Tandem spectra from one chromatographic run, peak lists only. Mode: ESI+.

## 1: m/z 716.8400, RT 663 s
Masse 453.295 Int. 100
Masse 447.292 Int. 86
Masse 389.252 Int. 83
Masse 409.268 Int. 82
Masse 117.096 Int. 82
Masse 438.289 Int. 81
Masse 482.316 Int. 77
Masse 424.275 Int. 76
Masse 563.378 Int. 74
Masse 709.469 Int. 74

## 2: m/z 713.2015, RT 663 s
Masse 117.095 Int. 100
Masse 175.137 Int. 84
Masse 447.294 Int. 83
Masse 679.459 Int. 82
Masse 482.315 Int. 82
Masse 505.336 Int. 82
Masse 563.376 Int. 81
Masse 621.419 Int. 79
Masse 424.272 Int. 75
Masse 453.295 Int. 71

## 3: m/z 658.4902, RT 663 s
Masse 447.292 Int. 100
Masse 505.336 Int. 100
Masse 438.287 Int. 90
Masse 409.269 Int. 90
Masse 389.251 Int. 85
Masse 117.095 Int. 84
Masse 175.136 Int. 83
Masse 563.377 Int. 77
Masse 467.309 Int. 70
Masse 233.178 Int. 68

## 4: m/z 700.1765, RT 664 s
Masse 117.095 Int. 100
Masse 505.334 Int. 87
Masse 697.145 Int. 72
Masse 679.457 Int. 70
Masse 447.296 Int. 66
Masse 175.136 Int. 64
Masse 621.418 Int. 64
Masse 438.289 Int. 58
Masse 491.318 Int. 57
Masse 607.401 Int. 55

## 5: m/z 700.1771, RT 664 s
Masse 117.095 Int. 100
Masse 447.291 Int. 78
Masse 679.460 Int. 74
Masse 505.335 Int. 73
Masse 665.443 Int. 70
Masse 621.417 Int. 69
Masse 460.302 Int. 66
Masse 175.137 Int. 62
Masse 389.252 Int. 61
Masse 433.278 Int. 60

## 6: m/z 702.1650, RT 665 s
Masse 402.260 Int. 100
Masse 117.096 Int. 97
Masse 679.459 Int. 88
Masse 433.277 Int. 87
Masse 431.282 Int. 84
Masse 438.289 Int. 84
Masse 447.292 Int. 81
Masse 460.304 Int. 79
Masse 489.323 Int. 77
Masse 563.377 Int. 74

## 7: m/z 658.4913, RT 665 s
Masse 505.335 Int. 100
Masse 117.096 Int. 97
Masse 389.253 Int. 92
Masse 447.294 Int. 90
Masse 175.135 Int. 79
Masse 467.310 Int. 75
Masse 438.289 Int. 75
Masse 409.268 Int. 71
Masse 563.375 Int. 66
Masse 621.417 Int. 66

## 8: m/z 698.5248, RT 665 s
Masse 117.095 Int. 100
Masse 505.335 Int. 94
Masse 679.461 Int. 92
Masse 433.277 Int. 91
Masse 431.281 Int. 83
Masse 447.294 Int. 83
Masse 460.303 Int. 78
Masse 621.418 Int. 75
Masse 409.269 Int. 75
Masse 389.252 Int. 75

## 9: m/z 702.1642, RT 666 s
Masse 431.280 Int. 100
Masse 447.294 Int. 90
Masse 438.289 Int. 80
Masse 117.096 Int. 79
Masse 679.459 Int. 78
Masse 489.323 Int. 78
Masse 402.262 Int. 77
Masse 505.336 Int. 77
Masse 433.279 Int. 76
Masse 409.270 Int. 76

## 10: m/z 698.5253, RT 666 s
Masse 117.096 Int. 100
Masse 433.279 Int. 81
Masse 409.269 Int. 81
Masse 447.295 Int. 80
Masse 460.301 Int. 75
Masse 665.446 Int. 75
Masse 489.321 Int. 71
Masse 563.377 Int. 71
Masse 438.289 Int. 71
Masse 431.282 Int. 70

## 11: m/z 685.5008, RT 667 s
Masse 682.464 Int. 100
Masse 682.136 Int. 48
Masse 679.460 Int. 45
Masse 682.803 Int. 45
Masse 505.337 Int. 44
Masse 447.295 Int. 44
Masse 117.096 Int. 36
Masse 563.376 Int. 35
Masse 621.417 Int. 34
Masse 175.137 Int. 30

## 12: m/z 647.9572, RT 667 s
Masse 117.097 Int. 100
Masse 175.137 Int. 82
Masse 99.086 Int. 78
Masse 409.270 Int. 71
Masse 133.091 Int. 70
Masse 115.080 Int. 68
Masse 482.313 Int. 68
Masse 439.275 Int. 67
Masse 157.126 Int. 65
Masse 525.350 Int. 65

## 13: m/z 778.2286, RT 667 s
Masse 117.095 Int. 100
Masse 175.137 Int. 85
Masse 157.127 Int. 66
Masse 99.085 Int. 60
Masse 621.418 Int. 52
Masse 490.314 Int. 49
Masse 505.336 Int. 48
Masse 447.294 Int. 47
Masse 233.178 Int. 46
Masse 737.500 Int. 45

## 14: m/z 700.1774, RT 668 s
Masse 447.295 Int. 100
Masse 505.336 Int. 91
Masse 117.096 Int. 89
Masse 679.460 Int. 80
Masse 665.445 Int. 75
Masse 489.325 Int. 74
Masse 175.137 Int. 73
Masse 433.279 Int. 73
Masse 491.320 Int. 71
Masse 389.254 Int. 70

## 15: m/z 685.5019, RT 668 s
Masse 447.295 Int. 100
Masse 682.464 Int. 93
Masse 563.377 Int. 92
Masse 679.462 Int. 85
Masse 505.336 Int. 85
Masse 621.419 Int. 83
Masse 389.252 Int. 73
Masse 438.291 Int. 71
Masse 409.269 Int. 69
Masse 467.311 Int. 65

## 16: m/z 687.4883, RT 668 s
Masse 438.291 Int. 100
Masse 447.294 Int. 97
Masse 467.311 Int. 95
Masse 679.462 Int. 88
Masse 505.337 Int. 81
Masse 409.271 Int. 81
Masse 389.254 Int. 75
Masse 621.419 Int. 67
Masse 563.378 Int. 62
Masse 496.331 Int. 62

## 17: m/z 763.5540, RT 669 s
Masse 117.095 Int. 100
Masse 175.137 Int. 79
Masse 157.126 Int. 57
Masse 233.178 Int. 49
Masse 737.499 Int. 38
Masse 99.085 Int. 37
Masse 389.253 Int. 36
Masse 505.337 Int. 36
Masse 679.461 Int. 35
Masse 621.418 Int. 34

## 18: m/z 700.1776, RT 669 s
Masse 117.095 Int. 100
Masse 679.461 Int. 86
Masse 505.333 Int. 85
Masse 447.293 Int. 81
Masse 665.442 Int. 79
Masse 433.277 Int. 75
Masse 563.376 Int. 73
Masse 389.251 Int. 73
Masse 175.137 Int. 72
Masse 431.280 Int. 71

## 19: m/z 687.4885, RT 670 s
Masse 447.293 Int. 100
Masse 438.289 Int. 91
Masse 679.458 Int. 80
Masse 409.268 Int. 79
Masse 467.310 Int. 74
Masse 505.335 Int. 74
Masse 621.418 Int. 68
Masse 389.253 Int. 68
Masse 496.329 Int. 67
Masse 380.248 Int. 64

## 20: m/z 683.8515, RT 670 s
Masse 447.294 Int. 100
Masse 679.458 Int. 93
Masse 505.335 Int. 84
Masse 438.288 Int. 83
Masse 409.268 Int. 81
Masse 389.253 Int. 79
Masse 467.309 Int. 79
Masse 563.377 Int. 77
Masse 621.418 Int. 75
Masse 496.330 Int. 66

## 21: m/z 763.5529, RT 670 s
Masse 117.095 Int. 100
Masse 175.136 Int. 67
Masse 157.126 Int. 60
Masse 99.085 Int. 60
Masse 447.293 Int. 49
Masse 737.504 Int. 49
Masse 679.459 Int. 48
Masse 505.333 Int. 48
Masse 681.440 Int. 44
Masse 438.287 Int. 44

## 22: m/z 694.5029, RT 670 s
Masse 117.095 Int. 100
Masse 175.136 Int. 68
Masse 505.335 Int. 56
Masse 447.292 Int. 56
Masse 491.318 Int. 53
Masse 233.177 Int. 51
Masse 433.277 Int. 46
Masse 563.376 Int. 46
Masse 621.416 Int. 45
Masse 115.079 Int. 43

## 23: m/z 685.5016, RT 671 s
Masse 447.294 Int. 100
Masse 679.460 Int. 96
Masse 505.335 Int. 91
Masse 621.417 Int. 90
Masse 438.291 Int. 82
Masse 389.253 Int. 74
Masse 563.376 Int. 73
Masse 467.311 Int. 67
Masse 409.270 Int. 66
Masse 117.095 Int. 61

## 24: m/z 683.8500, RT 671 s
Masse 447.294 Int. 100
Masse 505.334 Int. 93
Masse 679.460 Int. 91
Masse 467.311 Int. 85
Masse 438.289 Int. 80
Masse 621.417 Int. 80
Masse 409.270 Int. 79
Masse 563.376 Int. 74
Masse 389.253 Int. 74
Masse 117.096 Int. 66

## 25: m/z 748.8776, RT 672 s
Masse 117.095 Int. 100
Masse 175.137 Int. 70
Masse 447.293 Int. 61
Masse 467.308 Int. 57
Masse 563.376 Int. 56
Masse 475.308 Int. 55
Masse 446.289 Int. 54
Masse 157.126 Int. 50
Masse 504.328 Int. 48
Masse 621.418 Int. 48

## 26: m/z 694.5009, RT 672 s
Masse 117.095 Int. 100
Masse 175.137 Int. 69
Masse 447.292 Int. 62
Masse 607.404 Int. 60
Masse 505.335 Int. 56
Masse 621.416 Int. 55
Masse 389.253 Int. 54
Masse 433.277 Int. 50
Masse 563.377 Int. 48
Masse 549.359 Int. 47

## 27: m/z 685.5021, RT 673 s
Masse 447.295 Int. 100
Masse 563.377 Int. 91
Masse 621.419 Int. 88
Masse 679.459 Int. 87
Masse 505.336 Int. 87
Masse 438.290 Int. 74
Masse 389.253 Int. 71
Masse 467.311 Int. 69
Masse 117.096 Int. 67
Masse 409.269 Int. 66

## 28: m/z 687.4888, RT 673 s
Masse 447.294 Int. 100
Masse 438.290 Int. 99
Masse 679.460 Int. 98
Masse 467.310 Int. 92
Masse 409.269 Int. 87
Masse 505.336 Int. 86
Masse 496.331 Int. 79
Masse 389.252 Int. 78
Masse 621.418 Int. 78
Masse 563.377 Int. 78

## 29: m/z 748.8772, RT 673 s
Masse 117.096 Int. 100
Masse 175.138 Int. 72
Masse 447.293 Int. 59
Masse 737.501 Int. 54
Masse 679.460 Int. 54
Masse 446.287 Int. 53
Masse 505.335 Int. 49
Masse 157.126 Int. 48
Masse 621.417 Int. 48
Masse 475.307 Int. 47

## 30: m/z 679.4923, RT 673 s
Masse 447.294 Int. 100
Masse 505.336 Int. 88
Masse 117.095 Int. 87
Masse 621.418 Int. 77
Masse 175.137 Int. 73
Masse 563.377 Int. 73
Masse 389.252 Int. 63
Masse 438.289 Int. 49
Masse 467.310 Int. 44
Masse 380.247 Int. 40

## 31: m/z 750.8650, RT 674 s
Masse 475.308 Int. 100
Masse 447.297 Int. 95
Masse 117.095 Int. 90
Masse 446.288 Int. 89
Masse 504.328 Int. 88
Masse 505.335 Int. 83
Masse 533.347 Int. 80
Masse 737.501 Int. 76
Masse 679.461 Int. 75
Masse 621.417 Int. 72

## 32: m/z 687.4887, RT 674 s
Masse 679.460 Int. 100
Masse 447.294 Int. 93
Masse 467.310 Int. 92
Masse 438.290 Int. 91
Masse 409.268 Int. 91
Masse 505.335 Int. 83
Masse 621.419 Int. 79
Masse 563.377 Int. 75
Masse 496.331 Int. 72
Masse 389.253 Int. 71

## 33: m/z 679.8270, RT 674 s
Masse 447.293 Int. 100
Masse 505.336 Int. 90
Masse 117.096 Int. 88
Masse 563.377 Int. 79
Masse 389.253 Int. 77
Masse 621.420 Int. 77
Masse 175.137 Int. 70
Masse 409.271 Int. 58
Masse 467.310 Int. 55
Masse 438.290 Int. 55

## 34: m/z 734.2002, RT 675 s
Masse 117.095 Int. 100
Masse 687.140 Int. 92
Masse 424.273 Int. 82
Masse 175.136 Int. 79
Masse 686.805 Int. 77
Masse 505.334 Int. 72
Masse 447.292 Int. 72
Masse 419.262 Int. 65
Masse 679.459 Int. 65
Masse 687.469 Int. 62

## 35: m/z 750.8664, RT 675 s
Masse 447.293 Int. 100
Masse 504.328 Int. 92
Masse 117.096 Int. 91
Masse 417.264 Int. 85
Masse 438.289 Int. 85
Masse 475.308 Int. 84
Masse 467.308 Int. 81
Masse 446.286 Int. 80
Masse 737.504 Int. 78
Masse 409.269 Int. 75

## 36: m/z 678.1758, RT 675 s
Masse 447.294 Int. 100
Masse 674.951 Int. 82
Masse 674.698 Int. 76
Masse 467.311 Int. 71
Masse 505.332 Int. 67
Masse 117.095 Int. 65
Masse 563.376 Int. 65
Masse 389.251 Int. 64
Masse 409.269 Int. 61
Masse 438.290 Int. 59

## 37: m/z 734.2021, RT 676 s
Masse 117.095 Int. 100
Masse 175.136 Int. 94
Masse 447.294 Int. 85
Masse 438.289 Int. 72
Masse 467.310 Int. 71
Masse 424.274 Int. 70
Masse 453.294 Int. 68
Masse 651.429 Int. 66
Masse 687.138 Int. 66
Masse 563.378 Int. 65

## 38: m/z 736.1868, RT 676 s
Masse 453.295 Int. 100
Masse 482.314 Int. 97
Masse 117.095 Int. 92
Masse 687.135 Int. 86
Masse 380.248 Int. 83
Masse 424.271 Int. 80
Masse 651.428 Int. 78
Masse 679.461 Int. 77
Masse 447.294 Int. 74
Masse 395.253 Int. 72

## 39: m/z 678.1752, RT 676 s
Masse 674.698 Int. 100
Masse 447.294 Int. 95
Masse 674.948 Int. 87
Masse 505.335 Int. 80
Masse 675.201 Int. 78
Masse 389.252 Int. 75
Masse 467.309 Int. 74
Masse 117.095 Int. 71
Masse 438.289 Int. 71
Masse 175.136 Int. 70

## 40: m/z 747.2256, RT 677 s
Masse 117.096 Int. 100
Masse 438.288 Int. 85
Masse 175.137 Int. 83
Masse 679.457 Int. 82
Masse 504.325 Int. 80
Masse 737.502 Int. 77
Masse 563.374 Int. 71
Masse 447.293 Int. 71
Masse 417.267 Int. 70
Masse 505.335 Int. 69

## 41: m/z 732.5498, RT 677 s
Masse 117.095 Int. 100
Masse 511.336 Int. 73
Masse 447.292 Int. 66
Masse 438.289 Int. 65
Masse 505.335 Int. 64
Masse 175.137 Int. 62
Masse 419.263 Int. 62
Masse 482.315 Int. 62
Masse 453.294 Int. 62
Masse 679.457 Int. 58

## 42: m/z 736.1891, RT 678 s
Masse 424.274 Int. 100
Masse 453.295 Int. 89
Masse 679.461 Int. 86
Masse 117.095 Int. 84
Masse 438.290 Int. 81
Masse 482.315 Int. 80
Masse 395.254 Int. 79
Masse 447.295 Int. 74
Masse 409.270 Int. 74
Masse 511.337 Int. 74

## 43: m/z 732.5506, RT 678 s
Masse 482.314 Int. 100
Masse 117.096 Int. 94
Masse 175.137 Int. 89
Masse 447.295 Int. 86
Masse 505.335 Int. 84
Masse 453.296 Int. 78
Masse 467.310 Int. 76
Masse 621.418 Int. 76
Masse 424.276 Int. 74
Masse 409.272 Int. 70

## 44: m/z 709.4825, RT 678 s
Masse 687.138 Int. 100
Masse 686.803 Int. 77
Masse 687.473 Int. 66
Masse 687.806 Int. 32
Masse 706.485 Int. 29
Masse 706.151 Int. 21
Masse 706.819 Int. 13
Masse 705.810 Int. 11
Masse 688.139 Int. 10
Masse 707.474 Int. 7

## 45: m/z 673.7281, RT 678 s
Masse 175.136 Int. 100
Masse 117.095 Int. 86
Masse 505.334 Int. 70
Masse 447.295 Int. 57
Masse 563.375 Int. 47
Masse 108.090 Int. 47
Masse 621.412 Int. 46
Masse 233.179 Int. 42
Masse 115.079 Int. 35
Masse 157.127 Int. 33

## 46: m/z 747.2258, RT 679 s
Masse 117.095 Int. 100
Masse 475.307 Int. 90
Masse 505.337 Int. 83
Masse 447.295 Int. 82
Masse 721.162 Int. 76
Masse 721.496 Int. 70
Masse 233.179 Int. 69
Masse 389.254 Int. 69
Masse 417.266 Int. 68
Masse 621.416 Int. 66

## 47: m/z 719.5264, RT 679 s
Masse 117.097 Int. 100
Masse 716.490 Int. 94
Masse 175.138 Int. 93
Masse 679.465 Int. 84
Masse 621.423 Int. 83
Masse 491.323 Int. 81
Masse 505.337 Int. 76
Masse 460.309 Int. 74
Masse 467.310 Int. 74
Masse 402.263 Int. 72

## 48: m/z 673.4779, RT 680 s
Masse 117.097 Int. 100
Masse 175.138 Int. 82
Masse 563.377 Int. 62
Masse 505.335 Int. 61
Masse 87.050 Int. 58
Masse 447.293 Int. 58
Masse 233.180 Int. 57
Masse 108.091 Int. 51
Masse 115.079 Int. 46
Masse 621.422 Int. 43

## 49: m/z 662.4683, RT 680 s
Masse 117.097 Int. 100
Masse 659.940 Int. 75
Masse 461.293 Int. 68
Masse 133.093 Int. 64
Masse 175.137 Int. 59
Masse 548.861 Int. 54
Masse 439.283 Int. 54
Masse 497.328 Int. 52
Masse 391.237 Int. 51
Masse 562.381 Int. 51

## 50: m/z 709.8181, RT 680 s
Masse 687.142 Int. 100
Masse 686.808 Int. 91
Masse 706.489 Int. 88
Masse 687.477 Int. 75
Masse 706.823 Int. 74
Masse 706.156 Int. 41
Masse 707.161 Int. 33
Masse 687.810 Int. 29
Masse 707.490 Int. 17
Masse 688.148 Int. 14

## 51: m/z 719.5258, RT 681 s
Masse 117.096 Int. 100
Masse 431.282 Int. 93
Masse 447.294 Int. 93
Masse 175.137 Int. 83
Masse 409.270 Int. 82
Masse 505.337 Int. 77
Masse 389.253 Int. 75
Masse 489.323 Int. 75
Masse 679.464 Int. 73
Masse 491.323 Int. 70

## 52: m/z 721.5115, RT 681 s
Masse 431.284 Int. 100
Masse 117.096 Int. 93
Masse 460.304 Int. 82
Masse 447.295 Int. 81
Masse 489.323 Int. 78
Masse 679.461 Int. 76
Masse 402.261 Int. 71
Masse 438.291 Int. 71
Masse 505.336 Int. 66
Masse 433.281 Int. 66

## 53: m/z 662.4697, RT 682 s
Masse 117.096 Int. 100
Masse 439.282 Int. 76
Masse 175.136 Int. 71
Masse 87.049 Int. 67
Masse 660.197 Int. 62
Masse 497.326 Int. 61
Masse 621.415 Int. 61
Masse 447.289 Int. 60
Masse 468.301 Int. 60
Masse 570.370 Int. 53

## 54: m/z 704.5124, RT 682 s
Masse 701.814 Int. 100
Masse 701.482 Int. 92
Masse 702.151 Int. 65
Masse 702.486 Int. 43
Masse 686.803 Int. 32
Masse 679.460 Int. 23
Masse 117.096 Int. 22
Masse 447.297 Int. 22
Masse 687.140 Int. 21
Masse 505.338 Int. 21

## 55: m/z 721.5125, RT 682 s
Masse 460.303 Int. 100
Masse 447.295 Int. 91
Masse 438.291 Int. 90
Masse 117.095 Int. 84
Masse 679.463 Int. 81
Masse 467.311 Int. 78
Masse 489.324 Int. 76
Masse 409.270 Int. 76
Masse 389.252 Int. 71
Masse 431.282 Int. 71

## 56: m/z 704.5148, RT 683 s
Masse 701.814 Int. 100
Masse 701.479 Int. 99
Masse 702.148 Int. 66
Masse 447.293 Int. 47
Masse 621.421 Int. 46
Masse 438.291 Int. 43
Masse 467.312 Int. 42
Masse 496.332 Int. 38
Masse 409.268 Int. 37
Masse 117.095 Int. 37

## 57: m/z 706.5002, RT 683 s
Masse 687.139 Int. 100
Masse 686.805 Int. 88
Masse 447.295 Int. 69
Masse 467.309 Int. 68
Masse 679.457 Int. 65
Masse 505.335 Int. 62
Masse 438.290 Int. 60
Masse 563.378 Int. 59
Masse 409.269 Int. 54
Masse 621.421 Int. 54

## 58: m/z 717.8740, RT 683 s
Masse 117.096 Int. 100
Masse 431.283 Int. 80
Masse 447.294 Int. 74
Masse 402.261 Int. 72
Masse 433.280 Int. 70
Masse 489.322 Int. 69
Masse 438.289 Int. 65
Masse 505.337 Int. 64
Masse 679.459 Int. 62
Masse 460.301 Int. 62

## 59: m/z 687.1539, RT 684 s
Masse 438.291 Int. 100
Masse 679.462 Int. 88
Masse 447.296 Int. 87
Masse 409.271 Int. 81
Masse 389.255 Int. 79
Masse 505.338 Int. 72
Masse 467.313 Int. 67
Masse 621.421 Int. 65
Masse 563.380 Int. 63
Masse 117.096 Int. 60

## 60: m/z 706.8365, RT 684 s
Masse 467.313 Int. 100
Masse 409.270 Int. 92
Masse 438.294 Int. 87
Masse 447.295 Int. 86
Masse 679.466 Int. 80
Masse 496.332 Int. 79
Masse 563.378 Int. 73
Masse 687.143 Int. 68
Masse 621.425 Int. 64
Masse 505.338 Int. 61

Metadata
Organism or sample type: Mus musculus
Mass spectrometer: impact
Health: Chagas disease (infected)
Time: day 10 post-infection
Treatment: Trypanosoma cruzi infection (CL+Luc)
Material: feces
Infection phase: post
Latitude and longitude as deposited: 32.84 N, 117.26 W
Extract: 50% methanol
Method: LC-MS C18 positive ESI, maXis Impact
